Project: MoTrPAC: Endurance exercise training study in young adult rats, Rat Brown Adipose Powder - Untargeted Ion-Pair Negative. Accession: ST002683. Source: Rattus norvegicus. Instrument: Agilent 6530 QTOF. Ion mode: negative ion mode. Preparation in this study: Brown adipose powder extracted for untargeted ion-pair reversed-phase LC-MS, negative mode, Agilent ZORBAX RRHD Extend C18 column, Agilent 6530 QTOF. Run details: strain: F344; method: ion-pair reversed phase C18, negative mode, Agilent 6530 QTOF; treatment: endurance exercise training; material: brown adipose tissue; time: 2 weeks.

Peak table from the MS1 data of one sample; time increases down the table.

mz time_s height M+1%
1064.999 686 4.1e3 49
981.021 686 4.1e3 41
1149.979 687 2.7e3 33
612.948 688 5.5e3 -
395.149 688 3.4e3 -
937.059 689 8.5e3 24
915.076 689 8.1e3 28
866.122 689 5.5e3 31
1022.035 689 5.2e3 43
549.167 689 3.2e3 -
685.132 689 2.3e3 23
1191.992 689 2.3e3 -
852.095 690 1.1e4 30
432.181 690 4.2e3 29
1107.013 690 3.0e3 30
471.158 690 2.2e3 -
1055.344 691 3.7e3 -
780.123 691 2.6e3 -
372.214 692 1.1e4 27
366.265 692 1.1e4 24
369.240 692 2.7e3 -
637.287 693 2.8e3 34
836.149 693 2.3e3 38
910.148 693 2.3e3 31
818.012 694 7.3e3 69
634.929 696 3.2e3 -
719.908 697 2.3e3 -
852.140 697 2.2e3 -
1144.170 699 1.0e4 43
560.591 699 5.1e3 47
1166.151 699 4.0e3 39
357.312 699 3.2e3 31
1188.133 699 2.5e3 33
343.260 699 2.5e3 -
477.184 700 8.0e3 19
168.989 701 5.9e3 -
784.150 704 6.4e3 37
485.335 704 2.7e3 48
756.183 706 4.3e3 34
201.023 707 1.0e4 12
339.302 707 1.0e4 23
259.002 709 2.6e3 -
844.114 709 2.4e3 -
822.134 710 6.9e3 -
656.831 713 5.7e3 -
996.743 713 3.1e3 -
244.986 714 4.7e3 -
826.787 714 4.5e3 -
571.854 715 7.0e3 -
741.809 715 5.4e3 -
357.312 715 3.0e3 23
1081.719 715 2.5e3 -
486.876 716 8.1e3 -
911.764 716 4.5e3 -
864.179 716 3.7e3 34
180.990 716 2.6e3 -
143.992 718 2.8e3 -
305.023 718 2.3e3 -
343.260 719 4.5e3 -
387.025 719 2.6e3 -
643.878 719 2.3e3 -
463.014 720 3.6e3 26
1075.702 720 2.5e3 -
509.190 720 2.5e3 -
465.988 721 3.0e3 -
217.003 722 1.0e4 12
219.978 722 8.4e3 -
299.007 722 5.7e3 -
381.010 722 5.3e3 -
374.993 722 3.8e3 22
301.981 722 3.7e3 -
456.998 722 2.3e3 -
565.838 723 5.1e3 -
383.985 723 3.7e3 -
729.776 723 2.6e3 -
377.967 724 2.5e3 -
984.707 724 2.3e3 -
814.752 724 2.2e3 -
395.882 725 5.5e3 -
310.905 725 5.5e3 -
650.814 725 4.1e3 -
222.952 725 4.0e3 -
644.797 725 2.6e3 -
559.819 725 2.3e3 -
820.769 726 3.9e3 -
432.271 727 6.8e3 26
480.860 727 4.5e3 -
735.792 729 3.7e3 -
770.199 729 3.6e3 37
943.107 729 2.8e3 39
937.090 729 2.3e3 -
858.130 730 1.0e4 35
889.059 730 3.6e3 -
880.114 730 2.4e3 -
389.241 734 5.6e3 27
119.036 734 2.5e3 -
848.150 736 3.7e3 50
990.724 736 2.5e3 -
430.330 737 4.0e3 28
386.231 738 2.8e3 -
210.150 741 6.4e3 -
905.747 741 2.9e3 -
408.057 742 3.1e3 -
531.019 742 2.8e3 -
343.260 742 2.4e3 -
249.033 744 3.8e3 -
872.147 747 6.1e3 34
924.127 747 3.7e3 -
903.077 747 2.6e3 -
523.024 747 2.3e3 -
509.028 747 2.3e3 -
414.262 748 1.1e4 32
1009.104 748 2.7e3 -
839.150 748 2.4e3 -
507.020 750 2.2e3 -
531.013 751 3.5e3 -
437.025 751 2.3e3 -
423.012 752 2.7e3 -
541.033 752 2.7e3 -
449.015 753 2.4e3 -
553.027 754 3.0e3 -
387.024 754 2.5e3 -
587.025 754 2.4e3 -
529.027 754 2.3e3 -
437.021 754 2.2e3 -
669.038 754 2.2e3 -
294.984 755 2.5e3 -
517.010 756 2.9e3 -
591.032 757 3.1e3 37
443.020 757 2.5e3 -
649.033 757 2.4e3 -
549.013 758 3.2e3 41
463.022 758 2.9e3 -
427.021 758 2.5e3 -
431.028 758 2.2e3 -
512.269 759 6.4e3 30
454.049 759 3.8e3 -
484.376 759 3.4e3 -
481.017 759 3.0e3 -
514.283 759 2.9e3 -
571.036 759 2.9e3 -
643.035 759 2.8e3 -
601.037 759 2.5e3 -
551.026 760 3.0e3 -
497.030 760 2.9e3 -
597.248 760 2.3e3 -
503.028 761 2.9e3 -
571.028 763 2.8e3 -
417.014 764 2.3e3 -
539.027 765 2.8e3 -
447.019 765 2.2e3 -
643.029 766 3.6e3 -
631.034 766 3.3e3 -
489.019 766 2.7e3 -
685.038 766 2.5e3 -
509.034 767 2.9e3 -
405.016 767 2.8e3 -
403.011 767 2.3e3 -
373.011 768 2.6e3 -
553.032 769 3.8e3 -
521.024 769 3.0e3 -
677.039 770 3.2e3 -
477.022 770 2.9e3 -
699.048 770 2.6e3 47
733.049 770 2.3e3 -
886.163 771 4.5e3 39
425.339 771 2.5e3 -
735.035 771 2.2e3 -
459.019 771 2.2e3 -
463.018 772 3.6e3 -
381.012 772 2.8e3 -
461.020 773 3.3e3 -
697.052 773 2.7e3 -
389.010 773 2.2e3 -
631.028 774 3.8e3 -
610.033 774 2.4e3 -
481.020 775 3.7e3 -
719.038 775 2.9e3 46
400.246 775 2.4e3 -
545.025 776 5.5e3 -
421.015 776 2.4e3 -
399.009 777 2.5e3 -
580.029 777 2.4e3 -
343.003 777 2.3e3 -
506.002 777 2.2e3 -
581.024 778 5.9e3 -
429.014 778 2.6e3 -
745.044 778 2.5e3 -
585.037 779 3.8e3 -
491.019 779 3.5e3 -
391.006 779 2.7e3 -
413.010 779 2.5e3 -
535.023 780 4.3e3 -
441.006 780 4.2e3 -
749.048 780 2.9e3 -
558.328 781 6.7e3 -
675.035 781 3.9e3 -
428.277 781 3.9e3 -
938.141 781 2.7e3 -
409.011 781 2.5e3 -
771.037 781 2.5e3 -
440.225 781 2.3e3 -
415.012 782 2.8e3 -
455.015 783 5.0e3 -
477.015 783 4.2e3 -
437.019 783 3.6e3 -
811.040 783 2.4e3 -
642.043 783 2.3e3 -
595.029 784 7.0e3 -
563.025 784 6.6e3 40
597.031 784 6.4e3 -
401.338 784 4.0e3 -
423.012 784 3.9e3 -
343.261 784 3.8e3 -
837.052 784 2.5e3 -
417.013 784 2.3e3 -
519.025 785 6.6e3 -
523.023 785 5.3e3 -
605.036 785 4.8e3 -
381.003 785 3.4e3 -
684.040 785 2.3e3 -
542.333 785 2.3e3 -
538.025 785 2.2e3 -
487.019 786 6.9e3 -
497.021 786 5.3e3 -
143.108 786 4.7e3 -
332.183 786 3.3e3 -
401.006 786 3.2e3 -
413.007 786 3.2e3 -
363.005 786 2.7e3 -
389.007 786 2.6e3 -
533.025 787 6.9e3 31
517.017 787 6.1e3 -
496.274 787 6.0e3 -
629.031 787 5.6e3 -
529.025 787 5.6e3 -
465.016 787 5.4e3 -
585.030 787 5.3e3 -
385.271 787 5.2e3 -
499.019 787 5.2e3 -
539.025 787 5.0e3 41
687.046 787 4.2e3 -
481.018 787 4.2e3 39
445.014 787 3.9e3 -
612.040 787 2.8e3 -
383.012 787 2.5e3 -
411.006 787 2.4e3 -
409.004 787 2.3e3 -
393.001 787 2.2e3 -
551.029 788 8.6e3 -
251.096 788 8.6e3 -
565.033 788 7.1e3 34
547.027 788 6.1e3 32
613.027 788 5.8e3 -
621.037 788 5.7e3 -
543.026 788 5.3e3 -
513.023 788 4.9e3 -
655.041 788 4.6e3 -
511.022 788 4.5e3 -
467.015 788 4.0e3 -
439.013 788 4.0e3 -
447.014 788 3.2e3 -
546.029 788 2.6e3 -
602.036 788 2.5e3 -
851.041 788 2.2e3 -
561.029 789 6.5e3 -
593.032 789 6.3e3 48
609.033 789 6.0e3 -
575.030 789 5.9e3 -
623.038 789 5.7e3 -
589.033 789 5.7e3 55
469.023 789 5.4e3 -
527.027 789 5.0e3 -
498.290 789 4.9e3 -
525.027 789 4.7e3 -
697.039 789 3.8e3 -
427.011 789 3.2e3 -
833.049 789 2.9e3 -
552.026 789 2.6e3 -
397.007 789 2.2e3 -
611.033 790 5.8e3 -
541.020 790 5.6e3 -
625.035 790 5.3e3 -
639.038 790 5.3e3 -
617.034 790 5.2e3 -
535.018 790 5.2e3 -
687.039 790 4.6e3 -
679.046 790 4.0e3 -
453.011 790 3.9e3 -
459.011 790 3.7e3 -
461.013 790 3.7e3 -
463.013 790 3.5e3 -
435.013 790 3.3e3 -
600.031 790 3.0e3 -
660.037 790 3.0e3 -
403.013 790 2.5e3 -
710.036 790 2.3e3 -
560.036 790 2.3e3 -
527.221 790 2.2e3 -
579.032 791 7.0e3 44
378.154 791 6.3e3 -
577.029 791 6.2e3 52
627.033 791 6.2e3 -
567.022 791 5.9e3 -
531.022 791 5.8e3 44
557.030 791 5.4e3 40
509.018 791 5.2e3 -
571.032 791 5.0e3 -
553.025 791 4.6e3 -
479.019 791 4.4e3 -
713.028 791 4.3e3 -
507.025 791 4.1e3 -
433.010 791 4.1e3 -
457.006 791 3.5e3 -
375.180 791 3.2e3 -
598.039 791 3.2e3 -
602.029 791 2.9e3 -
431.017 791 2.8e3 -
443.016 791 2.6e3 -
871.053 791 2.4e3 -
583.032 792 7.5e3 -
523.011 792 6.5e3 -
663.030 792 5.6e3 -
607.034 792 5.4e3 -
473.011 792 5.4e3 28
503.016 792 4.5e3 -
521.022 792 4.4e3 -
759.032 792 4.3e3 -
439.005 792 4.0e3 -
421.012 792 3.9e3 -
419.002 792 3.3e3 -
775.046 792 3.1e3 54
423.007 792 3.0e3 -
582.026 792 2.9e3 -
644.042 792 2.7e3 -
562.034 792 2.5e3 -
620.032 792 2.5e3 -
407.007 792 2.5e3 -
544.028 792 2.4e3 -
556.024 792 2.4e3 -
569.025 793 8.3e3 -
587.025 793 6.5e3 48
645.031 793 6.1e3 -
501.023 793 5.8e3 -
493.021 793 4.9e3 27
483.019 793 4.8e3 -
725.040 793 3.8e3 -
449.018 793 3.3e3 -
564.026 793 2.8e3 -
839.039 793 2.5e3 -
399.002 793 2.4e3 -
514.024 793 2.2e3 -
601.030 794 7.8e3 -
641.037 794 5.5e3 -
673.041 794 4.9e3 -
614.030 794 3.9e3 -
481.013 794 3.4e3 -
576.034 794 2.8e3 -
869.060 794 2.8e3 -
461.018 794 2.7e3 -
500.020 794 2.6e3 -
849.045 794 2.6e3 -
425.010 794 2.3e3 -
537.021 795 8.2e3 30
505.015 795 7.0e3 -
515.022 795 5.9e3 -
603.036 795 5.2e3 47
723.039 795 5.2e3 -
584.032 795 2.8e3 -
879.057 795 2.7e3 -
859.054 795 2.2e3 -
549.020 796 6.8e3 -
705.042 796 4.6e3 -
731.044 796 4.0e3 -
833.045 796 3.3e3 -
592.033 796 2.9e3 -
586.020 796 2.6e3 -
861.052 796 2.5e3 -
766.058 796 2.3e3 -
527.017 797 5.5e3 -
661.039 797 5.4e3 -
653.040 797 4.8e3 -
649.035 797 4.5e3 -
485.014 797 4.4e3 -
489.016 797 4.2e3 -
507.012 797 3.6e3 -
612.029 797 3.4e3 -
602.033 797 3.4e3 -
451.011 797 3.3e3 -
819.043 797 3.2e3 -
632.036 797 3.2e3 -
652.039 797 3.1e3 -
615.032 798 6.6e3 -
637.038 798 5.7e3 47
643.035 798 5.4e3 -
491.008 798 4.9e3 -
495.016 798 4.8e3 -
791.039 798 4.1e3 -
936.237 798 3.7e3 -
817.042 798 3.4e3 -
